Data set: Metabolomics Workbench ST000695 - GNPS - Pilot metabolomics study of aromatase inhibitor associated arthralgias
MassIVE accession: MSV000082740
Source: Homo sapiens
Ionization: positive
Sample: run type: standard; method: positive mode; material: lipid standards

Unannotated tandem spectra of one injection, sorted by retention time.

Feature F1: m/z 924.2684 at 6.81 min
ion 924.2680: 100
ion 355.0704: 23
ion 371.1012: 22
ion 429.0886: 17
ion 445.1197: 13
ion 889.2302: 11
ion 341.0175: 7
ion 281.0505: 5
ion 503.1080: 3
ion 519.1341: 3
ion 266.9998: 2
ion 297.0823: 2
ion 223.0615: 2
ion 415.0380: 1
ion 577.1266: 1
ion 359.0275: 1

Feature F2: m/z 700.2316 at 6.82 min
ion 593.1588: 100
ion 700.2343: 60
ion 355.0707: 44
ion 371.1021: 26
ion 577.1285: 23
ion 400.9857: 21
ion 281.0515: 20
ion 415.0375: 15
ion 489.0575: 14
ion 221.0833: 12
ion 266.9987: 7
ion 602.5224: 5
ion 503.1073: 5
ion 519.1400: 4

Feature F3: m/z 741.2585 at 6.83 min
ion 741.2620: 100
ion 59.0621: 16
ion 195.0368: 3
ion 644.4999: 2
ion 681.3107: 1

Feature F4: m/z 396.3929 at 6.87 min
ion 59.0622: 100
ion 149.0231: 86
ion 379.2132: 36
ion 101.0600: 27
ion 249.0767: 15
ion 261.1490: 13
ion 113.1310: 8
ion 217.1421: 7

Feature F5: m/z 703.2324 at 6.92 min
ion 703.2337: 100
ion 373.0987: 18
ion 356.0721: 17
ion 357.0645: 17
ion 372.0999: 16
ion 358.0674: 15
ion 374.0954: 14
ion 371.1011: 11
ion 448.1194: 10
ion 355.0666: 10
ion 447.1174: 9
ion 431.0792: 7
ion 446.1250: 7
ion 343.0176: 6
ion 282.0511: 5
ion 281.0499: 5
ion 342.0161: 4
ion 596.1631: 4
ion 432.0874: 4
ion 283.0459: 4
ion 268.9974: 4
ion 300.0781: 4

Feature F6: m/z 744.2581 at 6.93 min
ion 744.2576: 100
ion 59.0634: 19
ion 603.5339: 13
ion 727.5478: 10
ion 709.5148: 8
ion 425.3192: 7
ion 727.1253: 5
ion 60.0643: 4
ion 638.0812: 3
ion 355.0755: 3
ion 709.4538: 3
ion 341.0161: 3
ion 315.1196: 2
ion 649.1016: 2
ion 550.0362: 2
ion 147.0624: 1
ion 509.3042: 1

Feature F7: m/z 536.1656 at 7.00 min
ion 536.1640: 100
ion 281.0511: 76
ion 503.1063: 30
ion 519.1375: 23
ion 415.0365: 22
ion 326.9662: 12
ion 341.0179: 10
ion 147.0656: 9
ion 299.0614: 9
ion 221.0831: 6
ion 149.0448: 4
ion 265.0199: 3

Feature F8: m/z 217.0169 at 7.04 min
ion 217.0177: 100
ion 155.0703: 14
ion 173.0799: 11
ion 175.9859: 10
ion 111.0448: 7
ion 83.0510: 4
ion 133.9743: 4
ion 98.9763: 3
ion 115.9659: 3
ion 55.0572: 3
ion 157.9740: 3
ion 158.0181: 2
ion 199.0982: 1
ion 127.0775: 1
ion 131.9964: 1
ion 101.0618: 1
ion 113.0610: 1
ion 57.9383: 1
ion 157.0137: 1
ion 134.9638: 1
ion 199.0916: 1
ion 143.9752: 1

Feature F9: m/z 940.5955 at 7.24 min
ion 389.0641: 100
ion 195.0355: 61
ion 371.0542: 60
ion 940.5827: 11
ion 746.5767: 5

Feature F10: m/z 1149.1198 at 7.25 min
ion 534.5217: 100
ion 552.5338: 92
ion 597.5886: 18
ion 1104.0566: 17
ion 1149.1135: 12
ion 264.2677: 5
ion 516.5114: 4

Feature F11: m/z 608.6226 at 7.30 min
ion 573.4839: 100
ion 591.3503: 34
ion 414.2875: 31
ion 337.2836: 23
ion 311.2576: 22
ion 335.2614: 15
ion 563.4642: 13
ion 591.4572: 10
ion 591.4915: 10
ion 313.2780: 10
ion 59.0623: 10
ion 195.0380: 9
ion 100.1138: 4

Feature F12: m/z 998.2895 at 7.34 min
ion 998.2857: 100
ion 371.1005: 22
ion 355.0694: 20
ion 429.0883: 15
ion 445.1186: 13
ion 963.2524: 11
ion 503.1074: 8
ion 762.5954: 6
ion 341.0175: 6
ion 281.0494: 5
ion 519.1412: 3
ion 221.0867: 2
ion 266.9948: 1
ion 415.0352: 1
ion 297.0826: 1
ion 223.0640: 1

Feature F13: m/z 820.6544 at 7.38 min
ion 762.5997: 100
ion 820.6531: 17
ion 184.0736: 11

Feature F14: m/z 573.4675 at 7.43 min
ion 573.4663: 100
ion 59.0628: 28
ion 195.0361: 15
ion 411.0423: 4
ion 299.2201: 3
ion 468.4080: 3
ion 300.2252: 2
ion 384.3199: 2
ion 538.4766: 2
ion 356.2908: 2
ion 116.9691: 2
ion 217.0153: 2

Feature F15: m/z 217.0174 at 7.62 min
ion 217.0176: 100
ion 173.0804: 16
ion 155.0704: 11
ion 175.9875: 11
ion 111.0440: 7
ion 199.0973: 5
ion 98.9788: 5
ion 83.0499: 4
ion 133.9756: 4
ion 115.9626: 3
ion 101.0609: 3
ion 116.9681: 3
ion 55.0578: 2
ion 134.9574: 2
ion 193.9935: 2
ion 145.0858: 1
ion 127.0755: 1
ion 59.0623: 1
ion 158.9766: 1
ion 157.9843: 1
ion 130.9066: 1
ion 67.0570: 1

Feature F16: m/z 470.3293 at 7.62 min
ion 470.3324: 100
ion 453.3086: 44
ion 453.4211: 26
ion 87.0444: 14
ion 117.0919: 8
ion 425.3147: 7
ion 261.1725: 5
ion 251.1894: 5
ion 175.1297: 4
ion 203.1261: 3
ion 113.0662: 3
ion 59.0545: 3

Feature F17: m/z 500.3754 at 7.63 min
ion 500.3802: 100
ion 483.3503: 44
ion 175.1350: 20
ion 483.4337: 17
ion 233.1737: 9
ion 374.9672: 9
ion 117.0907: 8
ion 441.9829: 7
ion 438.1440: 6
ion 291.2119: 6
ion 380.3073: 4
ion 59.0523: 4
ion 465.2659: 3
ion 115.0770: 3
ion 297.2487: 3
ion 349.2595: 2

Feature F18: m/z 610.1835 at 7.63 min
ion 610.1837: 100
ion 355.0705: 86
ion 281.0512: 16
ion 221.0840: 15
ion 266.9997: 13
ion 400.9846: 9
ion 415.0351: 8
ion 577.1268: 4

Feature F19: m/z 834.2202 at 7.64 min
ion 817.1912: 100
ion 834.2204: 85
ion 711.1102: 42
ion 727.1407: 33
ion 534.9678: 32
ion 623.0384: 31
ion 608.9855: 15
ion 221.0841: 13
ion 799.1759: 12
ion 785.1291: 11
ion 697.0638: 11
ion 549.0187: 10
ion 400.9843: 8
ion 489.0574: 8
ion 475.0043: 7
ion 460.9544: 7
ion 355.0664: 5
ion 147.0655: 5
ion 281.0493: 4
ion 801.1638: 4

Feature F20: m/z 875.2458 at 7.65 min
ion 875.2454: 100
ion 59.0625: 19
ion 815.4292: 9
ion 681.0024: 7
ion 815.4961: 7
ion 486.9538: 6
ion 821.0492: 2
ion 858.4834: 2

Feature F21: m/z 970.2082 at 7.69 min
ion 970.2053: 100
ion 863.1296: 87
ion 847.0967: 84
ion 759.0235: 26
ion 953.1754: 18
ion 670.9537: 14
ion 846.0921: 10
ion 935.1722: 7
ion 862.1343: 7
ion 685.0012: 7
ion 221.0845: 5
ion 758.0207: 4

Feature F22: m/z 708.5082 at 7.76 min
ion 708.5095: 100
ion 663.4515: 71
ion 607.3909: 31
ion 551.3275: 22
ion 495.2650: 17
ion 439.2035: 4

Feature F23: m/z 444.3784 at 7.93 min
ion 444.3788: 100
ion 59.0624: 78
ion 427.3025: 55
ion 315.1807: 40
ion 427.3219: 27
ion 427.3675: 22
ion 399.2589: 16
ion 185.1152: 15
ion 250.1803: 15
ion 384.2291: 14
ion 347.3174: 13
ion 409.3796: 10
ion 121.0660: 8
ion 427.3837: 7
ion 199.0776: 6
ion 89.0611: 6
ion 233.1796: 5
ion 165.0979: 5
ion 133.0823: 5
ion 409.3246: 4
ion 109.1008: 3

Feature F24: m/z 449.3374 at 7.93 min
ion 59.0627: 100
ion 116.9677: 16
ion 195.0408: 12
ion 369.2942: 11
ion 431.2500: 8
ion 414.2942: 8
ion 310.8771: 7
ion 432.3072: 6
ion 345.1620: 5
ion 327.0363: 5
ion 300.9946: 5
ion 432.3527: 4

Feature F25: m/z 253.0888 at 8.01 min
ion 195.0362: 100
ion 116.9681: 62
ion 59.0630: 41
ion 253.0899: 10
ion 134.9787: 5

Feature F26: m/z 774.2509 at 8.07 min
ion 667.1740: 100
ion 651.1431: 75
ion 774.2506: 32
ion 221.0838: 24
ion 563.0727: 21
ion 757.2262: 21
ion 475.0022: 20
ion 489.0548: 17
ion 355.0693: 17
ion 400.9821: 15
ion 429.0889: 9
ion 341.0193: 7
ion 281.0508: 6
ion 147.0655: 4

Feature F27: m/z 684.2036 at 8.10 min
ion 684.2003: 100
ion 429.0886: 93
ion 341.0182: 53
ion 355.0707: 51
ion 221.0844: 22
ion 281.0514: 13
ion 400.9852: 10
ion 207.0322: 9
ion 359.0289: 8
ion 266.9997: 8
ion 295.1035: 6
ion 147.0654: 5
ion 489.0563: 5

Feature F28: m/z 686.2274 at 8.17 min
ion 431.0877: 100
ion 343.0166: 45
ion 429.0889: 44
ion 341.0185: 38
ion 430.0895: 34
ion 357.0683: 34
ion 355.0699: 26
ion 342.0188: 22
ion 221.0844: 17
ion 356.0710: 15
ion 281.0512: 8
ion 223.0815: 8
ion 207.0323: 7
ion 402.9820: 7
ion 283.0492: 6
ion 266.9998: 6
ion 222.0853: 5
ion 361.0276: 5
ion 147.0657: 5
ion 491.0511: 4
ion 268.9960: 4

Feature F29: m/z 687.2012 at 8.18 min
ion 687.2006: 100
ion 432.0876: 14
ion 431.0870: 10
ion 430.0891: 8
ion 343.0166: 7
ion 342.0186: 6
ion 344.0158: 5
ion 357.0686: 5
ion 356.0712: 4
ion 341.0194: 4
ion 358.0693: 3
ion 429.0878: 3
ion 355.0703: 2
ion 221.0849: 2
ion 222.0856: 2
ion 223.0824: 2
ion 281.0519: 1
ion 283.0482: 1
ion 282.0523: 1
ion 207.0331: 1
ion 403.9825: 1
ion 402.9823: 1

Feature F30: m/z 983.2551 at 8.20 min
ion 983.2559: 100
ion 876.1786: 17
ion 860.1478: 12
ion 371.1055: 6
ion 355.0714: 6
ion 356.0699: 5
ion 372.1007: 4
ion 698.0583: 3
ion 772.0654: 3
ion 429.0995: 3
ion 446.1201: 3
ion 281.0504: 3
ion 445.1262: 3
ion 221.0851: 2
ion 430.0889: 2
ion 802.1633: 2
ion 609.9836: 2
ion 608.9927: 2
ion 786.1575: 2
ion 684.0043: 2
ion 342.0169: 2
ion 475.0078: 2

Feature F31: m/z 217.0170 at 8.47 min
ion 217.0168: 100
ion 175.9849: 10
ion 173.0803: 10
ion 155.0696: 9
ion 111.0442: 4
ion 83.0502: 4
ion 127.0782: 3
ion 55.0578: 3
ion 133.9750: 3
ion 115.9646: 2
ion 194.0012: 2
ion 157.9768: 2
ion 158.0137: 1
ion 98.9763: 1
ion 157.0157: 1
ion 199.0939: 1
ion 134.9563: 1
ion 130.9062: 1
ion 116.9741: 1
ion 113.9849: 1
ion 100.9377: 1
ion 137.0942: 1

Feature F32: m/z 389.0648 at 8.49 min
ion 195.0361: 100
ion 116.9682: 26
ion 371.0540: 20
ion 389.0669: 7
ion 134.9781: 5

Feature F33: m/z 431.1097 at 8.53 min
ion 237.0827: 100
ion 195.0359: 66
ion 116.9675: 14
ion 431.1102: 11
ion 134.9799: 4

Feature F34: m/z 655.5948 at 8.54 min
ion 655.5897: 100
ion 550.4950: 9
ion 59.0631: 9
ion 356.2881: 8
ion 637.6432: 7
ion 382.3010: 7
ion 384.3165: 7
ion 355.2859: 6
ion 383.3278: 5
ion 637.6268: 5
ion 409.3165: 4
ion 237.0911: 4
ion 595.2359: 4
ion 597.4673: 3
ion 253.0841: 3
ion 638.4784: 2
ion 597.4458: 2
ion 410.3357: 2
ion 638.5426: 2
ion 637.5970: 2
ion 595.2852: 2
ion 566.3523: 2

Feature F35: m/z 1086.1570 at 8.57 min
ion 1086.1622: 100
ion 1053.1035: 57
ion 1069.1359: 39
ion 965.0325: 39
ion 876.9626: 12
ion 891.0129: 6
ion 742.9769: 5
ion 802.9449: 5
ion 788.8932: 4
ion 668.9558: 4
ion 221.0848: 2

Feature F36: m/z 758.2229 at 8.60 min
ion 758.2192: 100
ion 503.1072: 70
ion 281.0508: 63
ion 429.0887: 56
ion 341.0182: 38
ion 355.0704: 37
ion 415.0369: 35
ion 221.0841: 22
ion 299.0625: 14
ion 147.0655: 9
ion 326.9663: 9
ion 207.0317: 8
ion 295.1039: 6
ion 359.0281: 5
ion 266.9987: 5
ion 741.1951: 4
ion 755.7891: 4
ion 475.0022: 4
ion 149.0445: 3
ion 369.1212: 3
ion 400.9844: 3

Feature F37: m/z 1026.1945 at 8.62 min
ion 1026.1940: 100
ion 993.1369: 46
ion 905.0666: 38
ion 816.9950: 17
ion 1009.1656: 13
ion 742.9750: 9
ion 728.9236: 7
ion 831.0453: 6
ion 608.9850: 5
ion 221.0845: 4
ion 683.0111: 4
ion 594.9343: 4
ion 534.9711: 2

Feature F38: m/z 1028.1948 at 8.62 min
ion 1028.1940: 100
ion 995.1359: 46
ion 907.0649: 36
ion 818.9907: 13
ion 1011.1669: 12
ion 744.9748: 6
ion 833.0463: 5
ion 730.9214: 4
ion 906.0648: 4
ion 221.0846: 3
ion 817.9920: 3
ion 685.0085: 2
ion 610.9862: 2

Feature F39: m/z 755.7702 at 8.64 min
ion 482.3850: 100
ion 697.5942: 83
ion 468.3763: 61
ion 755.7714: 58
ion 697.5669: 39
ion 737.6304: 29
ion 566.5219: 25
ion 481.3867: 23
ion 738.5487: 19
ion 738.6216: 19
ion 453.3426: 15
ion 440.3710: 15
ion 195.0325: 10
ion 551.4930: 8
ion 496.4246: 8
ion 481.4115: 8
ion 467.3639: 8

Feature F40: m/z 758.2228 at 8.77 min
ion 758.2253: 100
ion 281.0514: 15
ion 503.1067: 13
ion 429.0898: 8
ion 341.0182: 7
ion 415.0377: 5
ion 355.0701: 5
ion 221.0848: 3
ion 299.0604: 2
ion 326.9655: 1
ion 147.0657: 1
ion 207.0316: 1
ion 295.1041: 1
ion 149.0459: 1
ion 267.0000: 1

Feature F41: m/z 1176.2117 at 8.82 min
ion 1176.2106: 100
ion 1053.1029: 81
ion 1069.1337: 79
ion 965.0301: 37
ion 1159.1793: 19
ion 876.9611: 9
ion 1141.1744: 6
ion 891.0112: 6
ion 742.9758: 4
ion 802.9402: 4

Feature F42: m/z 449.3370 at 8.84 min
ion 59.0625: 100
ion 195.0367: 18
ion 414.2957: 9
ion 432.3517: 8
ion 330.9612: 8
ion 254.0902: 7
ion 372.3015: 7
ion 232.9939: 7
ion 389.1030: 6
ion 388.9726: 6
ion 369.3080: 6
ion 254.9913: 6
ion 414.3077: 6
ion 389.1965: 5
ion 197.0447: 5
ion 432.3165: 5
ion 328.9922: 4

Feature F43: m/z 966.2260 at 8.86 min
ion 966.2266: 100
ion 933.1714: 37
ion 845.0989: 11
ion 221.0836: 8
ion 771.0792: 6
ion 683.0158: 6
ion 757.0310: 5
ion 549.0211: 4
ion 594.9409: 4
ion 668.9581: 4
ion 949.1889: 4
ion 609.0007: 3
ion 281.0490: 3
ion 355.0702: 3
ion 949.2235: 3
ion 623.0486: 2
ion 474.9967: 2
ion 489.0593: 2
ion 341.0212: 2
ion 295.1022: 2
ion 415.0406: 2
ion 697.0602: 2

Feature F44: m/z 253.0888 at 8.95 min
ion 195.0360: 100
ion 116.9680: 62
ion 59.0629: 42
ion 253.0896: 11
ion 134.9785: 6

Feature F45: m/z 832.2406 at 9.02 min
ion 832.2366: 100
ion 355.0692: 73
ion 281.0511: 34
ion 429.0889: 27
ion 503.1072: 26
ion 221.0844: 23
ion 415.0370: 18
ion 341.0183: 16
ion 577.1252: 13
ion 266.9993: 7
ion 815.2126: 7
ion 299.0620: 6
ion 295.1034: 6
ion 400.9843: 6
ion 207.0322: 5
ion 829.5631: 4
ion 147.0652: 4
ion 489.0548: 4
ion 326.9661: 4

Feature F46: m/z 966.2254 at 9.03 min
ion 966.2206: 100
ion 933.1682: 42
ion 845.1033: 21
ion 949.1964: 19
ion 771.0731: 9
ion 683.0104: 8
ion 668.9669: 8
ion 221.0853: 7
ion 534.9719: 7
ion 757.0226: 5
ion 608.9763: 4
ion 594.9456: 4
ion 623.0477: 3
ion 757.0537: 3
ion 549.0273: 2
ion 281.0495: 2
ion 460.9537: 2
ion 400.9879: 2
ion 489.0479: 2

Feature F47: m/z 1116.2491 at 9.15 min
ion 1009.1650: 100
ion 1116.2412: 92
ion 993.1319: 88
ion 905.0626: 52
ion 1099.2157: 19
ion 816.9930: 16
ion 742.9741: 7
ion 831.0423: 7
ion 221.0837: 4

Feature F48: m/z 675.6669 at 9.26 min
ion 640.6270: 100
ion 360.3521: 61
ion 675.6649: 16
ion 658.6389: 6

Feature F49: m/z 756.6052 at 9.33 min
ion 756.6035: 100
ion 696.5804: 33
ion 337.2419: 17
ion 355.2523: 5
ion 397.2906: 2
ion 714.5908: 1

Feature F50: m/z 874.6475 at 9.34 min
ion 680.6189: 100
ion 874.6482: 82
ion 217.0179: 43

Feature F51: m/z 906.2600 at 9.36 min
ion 906.2550: 100
ion 429.0879: 58
ion 355.0701: 43
ion 341.0185: 18
ion 281.0516: 17
ion 221.0848: 15
ion 503.1074: 9
ion 889.2307: 7
ion 295.1038: 7
ion 415.0371: 6
ion 207.0326: 4
ion 651.1435: 4
ion 489.0548: 3
ion 577.1254: 3
ion 903.3438: 3
ion 400.9846: 3
ion 369.1225: 3
ion 266.9993: 3
ion 359.0287: 3
ion 299.0622: 2

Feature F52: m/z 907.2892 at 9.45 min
ion 429.0893: 100
ion 430.0903: 92
ion 355.0705: 78
ion 356.0714: 52
ion 341.0183: 27
ion 281.0515: 25
ion 221.0845: 24
ion 342.0186: 17
ion 890.2302: 14
ion 282.0522: 11
ion 504.1085: 10
ion 295.1041: 8
ion 222.0855: 8
ion 503.1075: 8
ion 415.0368: 6
ion 904.3425: 6
ion 207.0323: 5
ion 416.0367: 5
ion 652.1445: 5
ion 296.1043: 4
ion 266.9993: 4

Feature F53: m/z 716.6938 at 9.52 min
ion 59.0639: 100
ion 609.2592: 67
ion 699.6053: 57
ion 681.6116: 33
ion 681.4964: 25
ion 699.5415: 17
ion 101.0588: 16
ion 639.3038: 14
ion 433.3530: 13
ion 699.6282: 13
ion 356.9718: 11
ion 534.7545: 11
ion 511.4058: 11
ion 627.2803: 10
ion 429.3037: 10
ion 369.3366: 9
ion 195.0328: 9
ion 655.0593: 8
ion 627.2605: 5
ion 699.5050: 4

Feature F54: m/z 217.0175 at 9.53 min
ion 217.0180: 100
ion 175.9851: 10
ion 173.0815: 10
ion 155.0708: 8
ion 111.0448: 6
ion 115.9646: 4
ion 133.9761: 4
ion 98.9776: 3
ion 83.0498: 2
ion 55.0581: 2
ion 157.9742: 2
ion 59.0632: 1
ion 157.0141: 1
ion 158.0114: 1
ion 148.9711: 1
ion 127.0767: 1
ion 129.0572: 1
ion 98.9599: 1
ion 199.0971: 1
ion 116.9452: 1
ion 144.9586: 1
ion 143.9726: 1

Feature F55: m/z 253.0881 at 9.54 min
ion 195.0364: 100
ion 116.9686: 63
ion 59.0630: 42
ion 253.0894: 13
ion 134.9800: 5

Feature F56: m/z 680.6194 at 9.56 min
ion 680.6189: 100
ion 663.4528: 67
ion 607.3913: 21
ion 551.3257: 16
ion 495.2631: 13
ion 662.6749: 5
ion 439.2036: 3

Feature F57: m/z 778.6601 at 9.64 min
ion 743.6193: 100
ion 778.6564: 76
ion 473.3267: 20
ion 761.6271: 20
ion 221.0468: 14
ion 491.3432: 14
ion 725.6115: 10
ion 237.0419: 7
ion 461.2902: 5
ion 209.0118: 4

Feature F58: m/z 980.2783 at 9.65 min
ion 980.2760: 100
ion 429.0888: 41
ion 503.1078: 39
ion 355.0707: 29
ion 281.0516: 23
ion 341.0188: 13
ion 221.0847: 13
ion 415.0380: 9
ion 963.2515: 9
ion 295.1039: 6
ion 299.0626: 5
ion 369.1230: 4
ion 207.0325: 3
ion 977.1262: 3
ion 147.0659: 2
ion 359.0292: 2
ion 266.9994: 2
ion 725.1625: 2
ion 489.0563: 2

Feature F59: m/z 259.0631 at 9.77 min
ion 259.0651: 100
ion 157.9747: 26
ion 218.0224: 16
ion 158.0120: 14
ion 98.9764: 8
ion 199.0024: 7
ion 217.0175: 7
ion 198.9521: 4
ion 98.9609: 4
ion 116.9474: 3
ion 180.9808: 2
ion 175.9885: 2
ion 176.9781: 2
ion 144.9527: 2
ion 156.9643: 2
ion 113.9839: 2
ion 242.1794: 1
ion 158.9889: 1
ion 157.9444: 1
ion 224.1685: 1
ion 199.0296: 1

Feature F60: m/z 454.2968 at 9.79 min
ion 454.3009: 100
ion 101.0605: 17
ion 413.2672: 14
ion 260.0685: 7
ion 437.2787: 5
ion 259.0637: 5
ion 394.1404: 4
ion 394.2630: 4
ion 149.0231: 4
ion 217.1468: 4
ion 409.2699: 3
ion 437.3981: 3
ion 159.0655: 2
ion 159.1028: 2
ion 275.1862: 2
ion 335.0574: 2
ion 203.1245: 2
ion 87.0442: 2
ion 437.3465: 2
ion 141.0914: 2
ion 115.0743: 2
ion 376.1338: 2

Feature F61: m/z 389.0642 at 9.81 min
ion 195.0356: 100
ion 116.9676: 25
ion 371.0541: 18
ion 389.0626: 7

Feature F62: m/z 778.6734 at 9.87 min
ion 778.6728: 100
ion 743.6207: 67
ion 761.6298: 15
ion 473.3282: 15
ion 507.4399: 14
ion 221.0471: 9
ion 535.4705: 8
ion 491.3389: 8
ion 521.4557: 7
ion 237.0419: 5
ion 725.6116: 4
ion 533.4535: 4
ion 731.5818: 3
ion 461.2937: 3
ion 519.4390: 3

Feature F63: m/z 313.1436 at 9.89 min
ion 149.0233: 100
ion 91.0553: 81
ion 313.1438: 26
ion 205.0830: 14
ion 296.1901: 10
ion 239.0674: 6
ion 237.0998: 4
